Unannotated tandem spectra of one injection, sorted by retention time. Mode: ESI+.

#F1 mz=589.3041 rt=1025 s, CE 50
mz 201.088 relInt 319, mz 262.151 relInt 455, mz 280.162 relInt 999, mz 443.090 relInt 316

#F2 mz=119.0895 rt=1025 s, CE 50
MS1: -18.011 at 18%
mz 46.910 relInt 496, mz 73.031 relInt 491, mz 73.084 relInt 999, mz 83.033 relInt 485, mz 103.055 relInt 519

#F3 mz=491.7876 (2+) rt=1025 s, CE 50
mz 107.153 relInt 170, mz 110.071 relInt 679, mz 176.119 relInt 204, mz 196.995 relInt 172, mz 197.129 relInt 303, mz 215.971 relInt 163, mz 228.399 relInt 468, mz 228.430 relInt 999, mz 243.050 relInt 169, mz 328.229 relInt 189, mz 343.187 relInt 183, mz 355.222 relInt 340, mz 369.217 relInt 189, mz 411.765 relInt 271, mz 970.928 relInt 169

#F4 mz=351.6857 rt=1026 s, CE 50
mz 58.295 relInt 74, mz 74.851 relInt 71, mz 76.440 relInt 75, mz 86.877 relInt 74, mz 92.665 relInt 93, mz 114.453 relInt 88, mz 228.395 relInt 178, mz 228.426 relInt 999

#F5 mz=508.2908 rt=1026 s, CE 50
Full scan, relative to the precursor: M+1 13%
mz 58.065 relInt 672, mz 70.065 relInt 778, mz 168.068 relInt 771, mz 223.800 relInt 502, mz 225.129 relInt 999, mz 313.882 relInt 599, mz 419.293 relInt 526, mz 472.101 relInt 549

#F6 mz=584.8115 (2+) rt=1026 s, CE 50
mz 129.102 relInt 167, mz 140.358 relInt 161, mz 170.467 relInt 153, mz 197.626 relInt 146, mz 228.411 relInt 999, mz 246.843 relInt 147, mz 251.273 relInt 149, mz 254.891 relInt 221, mz 584.815 relInt 239

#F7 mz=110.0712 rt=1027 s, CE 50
mz 56.050 relInt 229, mz 83.060 relInt 802, mz 93.045 relInt 377, mz 100.060 relInt 141, mz 110.071 relInt 999

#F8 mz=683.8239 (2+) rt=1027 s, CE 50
mz 143.118 relInt 169, mz 228.418 relInt 999, mz 237.494 relInt 165, mz 287.479 relInt 141, mz 355.614 relInt 150, mz 517.747 relInt 176, mz 573.291 relInt 170, mz 701.957 relInt 139

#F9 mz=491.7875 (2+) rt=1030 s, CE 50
mz 110.071 relInt 398, mz 152.250 relInt 115, mz 175.614 relInt 101, mz 192.212 relInt 122, mz 197.129 relInt 191, mz 217.841 relInt 102, mz 228.418 relInt 999, mz 411.763 relInt 184, mz 427.872 relInt 111, mz 737.430 relInt 143

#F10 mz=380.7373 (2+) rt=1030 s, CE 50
mz 84.081 relInt 591, mz 93.748 relInt 216, mz 123.976 relInt 249, mz 149.416 relInt 171, mz 171.087 relInt 181, mz 228.409 relInt 999

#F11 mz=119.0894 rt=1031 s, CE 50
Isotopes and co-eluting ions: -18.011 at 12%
mz 43.445 relInt 585, mz 73.084 relInt 999

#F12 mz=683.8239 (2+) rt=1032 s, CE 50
mz 165.751 relInt 126, mz 228.418 relInt 999, mz 267.215 relInt 120, mz 311.825 relInt 122, mz 448.917 relInt 148, mz 568.838 relInt 113, mz 814.788 relInt 125

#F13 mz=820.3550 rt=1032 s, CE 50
mz 147.015 relInt 891, mz 209.251 relInt 799, mz 394.265 relInt 751, mz 627.270 relInt 999

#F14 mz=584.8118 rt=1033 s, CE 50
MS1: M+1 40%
mz 70.065 relInt 223, mz 84.081 relInt 141, mz 87.037 relInt 110, mz 112.489 relInt 115, mz 184.709 relInt 115, mz 195.601 relInt 99, mz 228.410 relInt 999, mz 248.645 relInt 101

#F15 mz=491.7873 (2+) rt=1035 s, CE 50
mz 110.071 relInt 623, mz 119.543 relInt 297, mz 182.123 relInt 243, mz 193.272 relInt 267, mz 210.828 relInt 283, mz 228.413 relInt 999, mz 317.277 relInt 263, mz 325.235 relInt 245, mz 369.218 relInt 408, mz 373.570 relInt 238, mz 390.543 relInt 251, mz 411.762 relInt 470, mz 472.139 relInt 255

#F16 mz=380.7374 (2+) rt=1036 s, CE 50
mz 84.081 relInt 999, mz 129.102 relInt 418, mz 139.751 relInt 321, mz 228.403 relInt 863, mz 228.432 relInt 821, mz 347.867 relInt 324, mz 394.594 relInt 358, mz 504.338 relInt 356

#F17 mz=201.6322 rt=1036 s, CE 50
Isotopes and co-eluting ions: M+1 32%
mz 47.728 relInt 162, mz 53.810 relInt 145, mz 60.056 relInt 211, mz 70.065 relInt 999, mz 76.994 relInt 168, mz 108.552 relInt 154, mz 176.720 relInt 152

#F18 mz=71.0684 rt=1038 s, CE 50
mz 62.864 relInt 69, mz 71.068 relInt 999

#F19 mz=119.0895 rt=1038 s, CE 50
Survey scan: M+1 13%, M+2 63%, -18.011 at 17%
mz 54.718 relInt 740, mz 73.084 relInt 999

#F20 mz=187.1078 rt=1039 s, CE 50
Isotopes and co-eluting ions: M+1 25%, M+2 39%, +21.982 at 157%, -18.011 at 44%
mz 45.684 relInt 217, mz 50.504 relInt 206, mz 70.065 relInt 999, mz 80.308 relInt 192, mz 94.693 relInt 217, mz 111.500 relInt 218, mz 125.405 relInt 271

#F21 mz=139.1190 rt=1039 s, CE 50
mz 51.936 relInt 637, mz 92.111 relInt 999, mz 139.123 relInt 930

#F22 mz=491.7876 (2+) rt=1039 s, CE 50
mz 105.784 relInt 311, mz 143.801 relInt 314, mz 228.412 relInt 999, mz 369.225 relInt 401, mz 618.961 relInt 355, mz 630.648 relInt 336, mz 860.305 relInt 373

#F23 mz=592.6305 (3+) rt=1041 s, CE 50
mz 171.243 relInt 275, mz 190.654 relInt 290, mz 228.336 relInt 256, mz 228.384 relInt 261, mz 228.410 relInt 999, mz 228.469 relInt 340, mz 551.140 relInt 276, mz 1375.750 relInt 391

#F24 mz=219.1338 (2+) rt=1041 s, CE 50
mz 55.180 relInt 238, mz 56.050 relInt 284, mz 60.044 relInt 849, mz 72.081 relInt 314, mz 74.060 relInt 999, mz 84.081 relInt 615, mz 86.097 relInt 468, mz 228.407 relInt 536

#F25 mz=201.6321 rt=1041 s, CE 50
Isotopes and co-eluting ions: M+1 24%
mz 45.477 relInt 280, mz 70.065 relInt 999, mz 83.410 relInt 303, mz 88.109 relInt 269, mz 149.542 relInt 395, mz 160.322 relInt 266

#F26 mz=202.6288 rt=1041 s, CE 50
mz 48.943 relInt 178, mz 84.081 relInt 999, mz 86.097 relInt 223, mz 103.848 relInt 202

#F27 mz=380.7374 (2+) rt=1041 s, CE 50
mz 84.081 relInt 303, mz 90.435 relInt 86, mz 106.005 relInt 92, mz 154.430 relInt 80, mz 174.863 relInt 101, mz 228.418 relInt 999, mz 350.545 relInt 90, mz 544.173 relInt 102, mz 730.359 relInt 89

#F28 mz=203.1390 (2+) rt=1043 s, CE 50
mz 84.081 relInt 704, mz 86.096 relInt 467, mz 91.568 relInt 180, mz 116.512 relInt 206, mz 151.401 relInt 214, mz 228.405 relInt 999, mz 228.435 relInt 457, mz 243.525 relInt 198, mz 284.716 relInt 200

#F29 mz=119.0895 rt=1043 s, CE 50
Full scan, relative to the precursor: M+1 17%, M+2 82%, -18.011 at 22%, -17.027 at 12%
mz 70.956 relInt 999, mz 73.084 relInt 980, mz 82.063 relInt 872

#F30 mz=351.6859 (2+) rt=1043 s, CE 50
mz 86.060 relInt 302, mz 86.137 relInt 231, mz 98.114 relInt 255, mz 113.290 relInt 239, mz 140.915 relInt 286, mz 176.431 relInt 298, mz 200.141 relInt 275, mz 218.957 relInt 276, mz 220.608 relInt 255, mz 228.404 relInt 999, mz 228.435 relInt 527, mz 240.708 relInt 268, mz 334.343 relInt 238, mz 397.470 relInt 255

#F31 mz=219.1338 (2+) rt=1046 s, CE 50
mz 60.044 relInt 128, mz 74.060 relInt 85, mz 84.081 relInt 999, mz 86.096 relInt 109, mz 86.601 relInt 61, mz 136.075 relInt 71, mz 175.024 relInt 60, mz 180.130 relInt 59, mz 208.330 relInt 57, mz 228.420 relInt 233, mz 435.309 relInt 68

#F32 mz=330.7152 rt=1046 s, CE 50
mz 60.055 relInt 147, mz 70.065 relInt 369, mz 84.081 relInt 999, mz 278.015 relInt 137

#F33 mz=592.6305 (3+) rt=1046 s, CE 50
mz 154.267 relInt 48, mz 163.959 relInt 52, mz 186.105 relInt 51, mz 225.294 relInt 51, mz 228.418 relInt 999, mz 649.608 relInt 62

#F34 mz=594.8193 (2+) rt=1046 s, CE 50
mz 218.941 relInt 214, mz 228.422 relInt 999, mz 307.525 relInt 235, mz 350.271 relInt 202

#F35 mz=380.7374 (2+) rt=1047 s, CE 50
mz 84.081 relInt 956, mz 111.239 relInt 232, mz 122.007 relInt 224, mz 209.515 relInt 266, mz 228.426 relInt 999, mz 252.496 relInt 243, mz 486.695 relInt 273

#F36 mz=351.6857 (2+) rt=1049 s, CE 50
mz 86.060 relInt 252, mz 112.087 relInt 186, mz 159.773 relInt 190, mz 162.859 relInt 177, mz 192.920 relInt 190, mz 228.394 relInt 390, mz 228.426 relInt 999, mz 300.510 relInt 185, mz 362.370 relInt 183

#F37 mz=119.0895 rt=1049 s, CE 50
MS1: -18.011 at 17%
mz 47.399 relInt 437, mz 67.067 relInt 431, mz 73.084 relInt 999

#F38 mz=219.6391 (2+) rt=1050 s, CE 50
mz 56.050 relInt 70, mz 60.044 relInt 73, mz 74.060 relInt 122, mz 84.081 relInt 999, mz 91.054 relInt 58, mz 119.050 relInt 57, mz 136.076 relInt 108, mz 184.218 relInt 49, mz 228.418 relInt 238

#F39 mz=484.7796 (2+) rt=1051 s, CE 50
mz 126.637 relInt 348, mz 133.544 relInt 313, mz 228.404 relInt 999, mz 228.435 relInt 574

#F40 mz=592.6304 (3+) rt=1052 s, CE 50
mz 228.409 relInt 999, mz 314.090 relInt 573, mz 325.672 relInt 639, mz 514.266 relInt 733

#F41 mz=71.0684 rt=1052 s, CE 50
mz 66.728 relInt 57, mz 71.068 relInt 999

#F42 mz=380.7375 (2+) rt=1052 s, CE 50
mz 84.081 relInt 999, mz 127.722 relInt 310, mz 228.402 relInt 663, mz 228.432 relInt 734, mz 317.797 relInt 280, mz 424.533 relInt 390, mz 657.298 relInt 279

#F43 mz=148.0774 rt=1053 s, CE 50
mz 55.957 relInt 382, mz 56.050 relInt 521, mz 84.044 relInt 999, mz 85.084 relInt 893

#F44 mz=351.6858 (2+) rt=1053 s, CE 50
mz 92.337 relInt 173, mz 170.939 relInt 206, mz 228.399 relInt 327, mz 228.429 relInt 999, mz 282.834 relInt 209, mz 284.306 relInt 154, mz 483.805 relInt 161, mz 635.085 relInt 176

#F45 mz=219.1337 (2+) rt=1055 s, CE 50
mz 52.974 relInt 64, mz 56.050 relInt 61, mz 58.105 relInt 66, mz 60.044 relInt 151, mz 67.813 relInt 72, mz 74.060 relInt 154, mz 75.289 relInt 61, mz 80.367 relInt 71, mz 84.081 relInt 999, mz 86.096 relInt 96, mz 106.951 relInt 78, mz 136.076 relInt 154, mz 143.301 relInt 63, mz 146.391 relInt 61, mz 228.418 relInt 497, mz 382.866 relInt 76, mz 411.940 relInt 76, mz 431.527 relInt 68

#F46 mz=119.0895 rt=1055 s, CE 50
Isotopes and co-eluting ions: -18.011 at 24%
mz 41.482 relInt 651, mz 66.400 relInt 527, mz 73.084 relInt 999, mz 83.076 relInt 520, mz 103.055 relInt 599

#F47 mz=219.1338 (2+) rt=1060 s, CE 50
mz 51.360 relInt 132, mz 60.044 relInt 539, mz 65.144 relInt 152, mz 66.053 relInt 138, mz 72.081 relInt 236, mz 74.060 relInt 540, mz 78.296 relInt 137, mz 81.522 relInt 140, mz 84.081 relInt 506, mz 86.097 relInt 612, mz 132.102 relInt 237, mz 173.129 relInt 163, mz 183.273 relInt 191, mz 186.856 relInt 150, mz 215.055 relInt 146, mz 228.418 relInt 999

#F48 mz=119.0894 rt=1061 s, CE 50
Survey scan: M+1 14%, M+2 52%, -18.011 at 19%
mz 52.168 relInt 999, mz 59.258 relInt 946, mz 93.637 relInt 915, mz 110.784 relInt 834

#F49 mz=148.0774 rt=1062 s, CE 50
mz 48.770 relInt 421, mz 83.057 relInt 408, mz 84.044 relInt 999, mz 85.084 relInt 780

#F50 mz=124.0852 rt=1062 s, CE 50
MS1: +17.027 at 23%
mz 56.287 relInt 348, mz 91.359 relInt 384, mz 96.627 relInt 328, mz 124.087 relInt 999

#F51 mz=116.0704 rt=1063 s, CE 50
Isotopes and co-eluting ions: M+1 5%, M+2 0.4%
mz 70.065 relInt 999, mz 116.071 relInt 218

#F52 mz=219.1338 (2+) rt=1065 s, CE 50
mz 60.044 relInt 307, mz 72.081 relInt 209, mz 74.060 relInt 463, mz 84.081 relInt 318, mz 86.097 relInt 430, mz 107.089 relInt 159, mz 112.048 relInt 174, mz 171.793 relInt 172, mz 228.423 relInt 999, mz 258.675 relInt 155, mz 379.233 relInt 189

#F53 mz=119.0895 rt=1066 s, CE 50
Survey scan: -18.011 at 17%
mz 40.350 relInt 631, mz 54.455 relInt 620, mz 73.084 relInt 999, mz 80.008 relInt 639, mz 91.166 relInt 564, mz 103.054 relInt 706

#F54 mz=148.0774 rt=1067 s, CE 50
mz 49.927 relInt 382, mz 84.045 relInt 999, mz 85.084 relInt 523, mz 145.145 relInt 353

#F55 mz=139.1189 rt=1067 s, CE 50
mz 45.050 relInt 535, mz 70.019 relInt 595, mz 92.110 relInt 800, mz 139.123 relInt 999

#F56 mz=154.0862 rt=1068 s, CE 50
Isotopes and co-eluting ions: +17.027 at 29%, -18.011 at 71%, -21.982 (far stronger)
mz 86.685 relInt 612, mz 154.085 relInt 999

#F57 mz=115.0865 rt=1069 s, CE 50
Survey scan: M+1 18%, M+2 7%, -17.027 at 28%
mz 70.065 relInt 999, mz 115.087 relInt 126

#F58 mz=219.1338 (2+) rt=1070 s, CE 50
mz 56.050 relInt 234, mz 60.045 relInt 507, mz 63.517 relInt 170, mz 74.060 relInt 844, mz 80.833 relInt 186, mz 82.248 relInt 160, mz 86.097 relInt 589, mz 112.828 relInt 178, mz 130.960 relInt 170, mz 228.425 relInt 999, mz 260.524 relInt 186, mz 323.133 relInt 180, mz 395.705 relInt 192, mz 409.232 relInt 226

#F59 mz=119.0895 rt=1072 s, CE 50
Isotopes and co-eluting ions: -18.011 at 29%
mz 56.049 relInt 433, mz 73.084 relInt 999, mz 94.996 relInt 450, mz 103.054 relInt 425

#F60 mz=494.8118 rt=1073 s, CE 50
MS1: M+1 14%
mz 76.030 relInt 474, mz 91.130 relInt 390, mz 228.401 relInt 911, mz 228.428 relInt 999, mz 290.403 relInt 435

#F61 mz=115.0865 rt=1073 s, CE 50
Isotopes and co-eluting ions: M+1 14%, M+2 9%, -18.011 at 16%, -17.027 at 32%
mz 70.065 relInt 999, mz 115.087 relInt 105

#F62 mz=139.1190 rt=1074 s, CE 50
mz 40.498 relInt 941, mz 44.860 relInt 946, mz 50.131 relInt 817, mz 54.487 relInt 917, mz 61.000 relInt 892, mz 64.770 relInt 954, mz 73.857 relInt 999

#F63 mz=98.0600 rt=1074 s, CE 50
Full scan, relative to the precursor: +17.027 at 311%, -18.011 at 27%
mz 70.065 relInt 999, mz 98.060 relInt 716

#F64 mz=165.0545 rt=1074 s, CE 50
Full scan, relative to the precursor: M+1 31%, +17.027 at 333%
mz 53.925 relInt 329, mz 91.054 relInt 413, mz 95.049 relInt 999, mz 119.049 relInt 363, mz 123.044 relInt 612

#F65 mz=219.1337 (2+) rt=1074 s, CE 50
mz 60.044 relInt 414, mz 64.955 relInt 242, mz 65.010 relInt 232, mz 72.081 relInt 286, mz 74.060 relInt 999, mz 80.876 relInt 200, mz 86.096 relInt 520, mz 173.128 relInt 271, mz 174.893 relInt 238, mz 207.533 relInt 228, mz 228.407 relInt 574

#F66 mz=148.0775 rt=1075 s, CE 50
mz 43.936 relInt 440, mz 56.049 relInt 695, mz 84.044 relInt 999, mz 85.084 relInt 759, mz 94.979 relInt 518, mz 95.105 relInt 454

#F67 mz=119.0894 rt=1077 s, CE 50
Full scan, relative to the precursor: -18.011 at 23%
mz 47.583 relInt 504, mz 73.084 relInt 999, mz 90.395 relInt 435, mz 92.973 relInt 479, mz 103.055 relInt 613

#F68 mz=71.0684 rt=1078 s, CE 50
mz 71.068 relInt 999

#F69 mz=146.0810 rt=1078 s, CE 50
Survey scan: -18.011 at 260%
mz 56.049 relInt 971, mz 57.033 relInt 598, mz 85.889 relInt 526, mz 100.022 relInt 999, mz 146.083 relInt 899

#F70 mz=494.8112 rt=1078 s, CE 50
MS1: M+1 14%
mz 69.643 relInt 290, mz 228.420 relInt 999, mz 228.446 relInt 287, mz 392.976 relInt 325

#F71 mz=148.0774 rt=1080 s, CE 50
mz 57.034 relInt 477, mz 74.806 relInt 340, mz 74.845 relInt 304, mz 76.794 relInt 329, mz 84.044 relInt 999, mz 89.889 relInt 356, mz 90.449 relInt 333, mz 116.621 relInt 358, mz 130.751 relInt 342

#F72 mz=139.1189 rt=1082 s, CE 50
mz 68.231 relInt 999, mz 70.065 relInt 913, mz 88.507 relInt 776, mz 92.111 relInt 973

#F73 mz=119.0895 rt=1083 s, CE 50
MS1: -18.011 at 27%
mz 40.514 relInt 737, mz 45.476 relInt 680, mz 49.323 relInt 737, mz 68.841 relInt 708, mz 72.090 relInt 745, mz 92.512 relInt 807, mz 103.054 relInt 999

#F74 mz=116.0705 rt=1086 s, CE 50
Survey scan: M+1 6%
mz 70.065 relInt 999, mz 116.071 relInt 205

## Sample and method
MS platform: Thermo Orbitrap Exploris 240
Run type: pooled QC
Run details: material: Bacterial cells
Project: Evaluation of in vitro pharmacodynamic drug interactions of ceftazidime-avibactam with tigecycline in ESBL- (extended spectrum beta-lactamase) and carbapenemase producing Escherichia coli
